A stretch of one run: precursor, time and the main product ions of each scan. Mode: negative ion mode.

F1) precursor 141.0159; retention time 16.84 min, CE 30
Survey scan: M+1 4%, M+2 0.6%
mz: 59.013, int: 100
mz: 72.999, int: 14
mz: 74.983, int: 14
mz: 77.026, int: 13
mz: 100.030, int: 12

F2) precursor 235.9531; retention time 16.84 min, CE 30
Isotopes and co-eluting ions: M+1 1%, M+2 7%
mz: 61.987, int: 100
mz: 217.909, int: 4

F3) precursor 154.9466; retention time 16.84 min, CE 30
mz: 59.013, int: 100
mz: 136.936, int: 2
mz: 154.947, int: 22

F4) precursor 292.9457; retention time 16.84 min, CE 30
mz: 232.924, int: 21
mz: 274.881, int: 100

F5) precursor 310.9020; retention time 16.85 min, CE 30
mz: 274.881, int: 100
mz: 292.891, int: 57

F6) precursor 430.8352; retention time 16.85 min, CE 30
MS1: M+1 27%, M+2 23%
mz: 412.825, int: 100

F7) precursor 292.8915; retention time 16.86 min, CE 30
mz: 232.925, int: 22
mz: 274.881, int: 100
mz: 292.892, int: 24

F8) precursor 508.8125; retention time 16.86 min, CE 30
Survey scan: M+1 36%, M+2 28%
mz: 412.825, int: 5
mz: 490.802, int: 45
mz: 508.813, int: 100

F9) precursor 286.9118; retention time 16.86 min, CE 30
mz: 232.924, int: 100

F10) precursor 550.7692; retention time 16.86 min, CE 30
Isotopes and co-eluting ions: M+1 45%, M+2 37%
mz: 124.971, int: 2
mz: 153.998, int: 2
mz: 229.886, int: 2
mz: 274.881, int: 11
mz: 387.793, int: 2
mz: 490.802, int: 2
mz: 508.815, int: 4
mz: 511.924, int: 2
mz: 532.759, int: 54
mz: 550.769, int: 100

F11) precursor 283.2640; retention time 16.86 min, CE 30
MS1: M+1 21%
mz: 201.025, int: 1
mz: 283.264, int: 100

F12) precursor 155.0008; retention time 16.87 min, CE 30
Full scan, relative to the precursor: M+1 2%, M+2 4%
mz: 58.983, int: 2
mz: 59.013, int: 100
mz: 136.936, int: 2

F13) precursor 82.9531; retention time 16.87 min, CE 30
mz: 66.958, int: 4
mz: 82.953, int: 100

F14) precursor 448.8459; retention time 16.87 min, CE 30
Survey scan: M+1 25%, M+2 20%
mz: 412.825, int: 100

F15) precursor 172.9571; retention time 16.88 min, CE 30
mz: 154.947, int: 100
mz: 172.957, int: 13

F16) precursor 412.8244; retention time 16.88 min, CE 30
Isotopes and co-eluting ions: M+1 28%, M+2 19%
mz: 82.953, int: 3
mz: 412.825, int: 100

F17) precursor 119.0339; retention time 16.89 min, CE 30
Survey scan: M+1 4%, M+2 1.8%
mz: 63.039, int: 86
mz: 72.015, int: 100
mz: 85.888, int: 95
mz: 102.948, int: 86

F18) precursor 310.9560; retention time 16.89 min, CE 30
mz: 232.924, int: 2
mz: 274.881, int: 100
mz: 292.892, int: 56

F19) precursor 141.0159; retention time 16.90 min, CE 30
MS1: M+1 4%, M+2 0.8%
mz: 53.675, int: 18
mz: 53.682, int: 17
mz: 57.139, int: 15
mz: 59.013, int: 100
mz: 62.338, int: 18
mz: 62.739, int: 18
mz: 82.185, int: 18
mz: 83.924, int: 16
mz: 96.643, int: 16
mz: 110.046, int: 17

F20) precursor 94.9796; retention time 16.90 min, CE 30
mz: 76.969, int: 100
mz: 94.980, int: 27

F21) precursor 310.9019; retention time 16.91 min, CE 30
mz: 232.924, int: 2
mz: 274.881, int: 100
mz: 292.892, int: 58

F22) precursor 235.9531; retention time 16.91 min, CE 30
mz: 61.987, int: 100
mz: 217.909, int: 4

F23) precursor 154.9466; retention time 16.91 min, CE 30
mz: 59.013, int: 100
mz: 136.936, int: 2
mz: 154.947, int: 19

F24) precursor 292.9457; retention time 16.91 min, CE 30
mz: 232.924, int: 22
mz: 274.881, int: 100

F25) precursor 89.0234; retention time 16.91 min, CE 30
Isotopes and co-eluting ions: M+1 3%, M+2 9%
mz: 60.992, int: 1
mz: 71.013, int: 3
mz: 87.008, int: 2
mz: 89.023, int: 100

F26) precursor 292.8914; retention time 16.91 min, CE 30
mz: 232.924, int: 22
mz: 274.881, int: 100
mz: 292.891, int: 25

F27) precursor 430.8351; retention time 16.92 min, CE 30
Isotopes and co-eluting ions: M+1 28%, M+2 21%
mz: 412.825, int: 100

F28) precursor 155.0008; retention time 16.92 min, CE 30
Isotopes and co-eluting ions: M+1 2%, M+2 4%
mz: 59.013, int: 100
mz: 136.936, int: 2

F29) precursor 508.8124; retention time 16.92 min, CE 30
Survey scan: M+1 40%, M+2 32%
mz: 412.826, int: 4
mz: 472.794, int: 1
mz: 490.802, int: 39
mz: 508.813, int: 100

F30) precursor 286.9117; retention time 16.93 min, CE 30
mz: 232.924, int: 100

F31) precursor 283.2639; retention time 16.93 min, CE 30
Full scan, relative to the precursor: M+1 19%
mz: 201.025, int: 1
mz: 283.264, int: 100

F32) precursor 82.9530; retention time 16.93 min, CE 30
mz: 66.958, int: 4
mz: 82.953, int: 100

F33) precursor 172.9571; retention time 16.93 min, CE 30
mz: 154.946, int: 100
mz: 172.957, int: 14

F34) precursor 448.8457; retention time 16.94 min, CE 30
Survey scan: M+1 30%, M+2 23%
mz: 412.825, int: 100

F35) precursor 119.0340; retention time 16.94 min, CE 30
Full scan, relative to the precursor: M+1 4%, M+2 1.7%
mz: 84.885, int: 92
mz: 86.963, int: 98
mz: 107.000, int: 100
mz: 114.117, int: 92

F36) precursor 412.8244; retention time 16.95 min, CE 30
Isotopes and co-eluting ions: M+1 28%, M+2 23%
mz: 82.953, int: 2
mz: 254.906, int: 1
mz: 370.868, int: 1
mz: 412.825, int: 100

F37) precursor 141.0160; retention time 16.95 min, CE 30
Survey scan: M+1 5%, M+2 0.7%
mz: 59.013, int: 100
mz: 79.072, int: 19
mz: 121.108, int: 24

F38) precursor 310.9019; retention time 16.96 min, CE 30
mz: 232.924, int: 3
mz: 274.881, int: 100
mz: 292.891, int: 55

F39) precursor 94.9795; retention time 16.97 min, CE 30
mz: 76.969, int: 100
mz: 94.980, int: 27

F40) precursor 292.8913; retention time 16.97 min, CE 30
mz: 232.924, int: 23
mz: 274.881, int: 100
mz: 292.892, int: 25

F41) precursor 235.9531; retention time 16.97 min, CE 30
mz: 61.987, int: 100
mz: 217.909, int: 3

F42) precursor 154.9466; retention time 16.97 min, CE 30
mz: 59.013, int: 100
mz: 136.936, int: 2
mz: 154.947, int: 20

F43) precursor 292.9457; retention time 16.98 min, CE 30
mz: 232.924, int: 23
mz: 274.881, int: 100

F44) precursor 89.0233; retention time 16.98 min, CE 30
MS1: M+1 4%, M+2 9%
mz: 50.237, int: 1
mz: 55.659, int: 1
mz: 57.182, int: 1
mz: 63.744, int: 2
mz: 65.843, int: 1
mz: 71.013, int: 2
mz: 73.400, int: 1
mz: 82.753, int: 1
mz: 87.008, int: 2
mz: 89.023, int: 100

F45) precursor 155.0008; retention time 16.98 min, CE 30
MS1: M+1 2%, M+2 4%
mz: 59.013, int: 100
mz: 136.936, int: 3

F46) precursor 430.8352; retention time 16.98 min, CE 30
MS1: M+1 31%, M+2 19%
mz: 412.825, int: 100

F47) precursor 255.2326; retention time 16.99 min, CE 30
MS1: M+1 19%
mz: 154.947, int: 19
mz: 172.957, int: 18
mz: 176.928, int: 1
mz: 194.940, int: 3
mz: 236.937, int: 1
mz: 255.233, int: 100

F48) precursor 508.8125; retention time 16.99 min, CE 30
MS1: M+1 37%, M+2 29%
mz: 412.825, int: 5
mz: 490.802, int: 44
mz: 508.812, int: 100

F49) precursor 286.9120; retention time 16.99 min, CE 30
mz: 232.924, int: 100

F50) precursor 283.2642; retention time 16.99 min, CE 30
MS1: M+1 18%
mz: 201.025, int: 1
mz: 283.264, int: 100

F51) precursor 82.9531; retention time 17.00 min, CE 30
mz: 66.958, int: 4
mz: 82.953, int: 100

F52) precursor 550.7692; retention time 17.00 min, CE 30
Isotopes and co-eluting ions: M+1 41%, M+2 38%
mz: 85.007, int: 2
mz: 158.182, int: 2
mz: 274.881, int: 10
mz: 508.812, int: 4
mz: 532.758, int: 58
mz: 550.769, int: 100

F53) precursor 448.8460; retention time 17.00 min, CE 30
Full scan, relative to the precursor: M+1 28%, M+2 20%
mz: 412.825, int: 100

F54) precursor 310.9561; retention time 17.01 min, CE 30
mz: 232.924, int: 2
mz: 274.881, int: 100
mz: 292.891, int: 57

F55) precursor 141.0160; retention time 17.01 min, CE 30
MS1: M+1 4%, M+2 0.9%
mz: 56.185, int: 17
mz: 59.013, int: 100
mz: 67.873, int: 19
mz: 68.075, int: 16
mz: 69.343, int: 17
mz: 74.652, int: 16
mz: 100.093, int: 17
mz: 113.836, int: 17
mz: 133.792, int: 18

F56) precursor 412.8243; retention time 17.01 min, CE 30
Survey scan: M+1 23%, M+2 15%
mz: 82.953, int: 3
mz: 370.869, int: 1
mz: 412.825, int: 100

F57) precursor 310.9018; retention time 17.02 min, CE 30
mz: 232.924, int: 2
mz: 274.881, int: 100
mz: 292.891, int: 55

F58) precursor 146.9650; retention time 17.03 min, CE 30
mz: 59.982, int: 8
mz: 61.987, int: 100
mz: 74.079, int: 8
mz: 85.070, int: 7
mz: 95.045, int: 7
mz: 121.110, int: 8

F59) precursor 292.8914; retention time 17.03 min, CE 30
mz: 232.924, int: 22
mz: 274.881, int: 100
mz: 292.891, int: 24

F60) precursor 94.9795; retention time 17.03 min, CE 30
mz: 76.969, int: 100
mz: 94.980, int: 27

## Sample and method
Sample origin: Mus musculus
Instrument: Thermo Q Exactive HF-X Orbitrap
Preparation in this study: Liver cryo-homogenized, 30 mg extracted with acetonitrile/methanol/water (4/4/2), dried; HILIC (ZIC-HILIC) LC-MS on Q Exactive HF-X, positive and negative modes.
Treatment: fed (control)
Genotype: wild type
Extract: acetonitrile/methanol/water 4/4/2
Method: HILIC negative mode
Material: Liver
Dataset: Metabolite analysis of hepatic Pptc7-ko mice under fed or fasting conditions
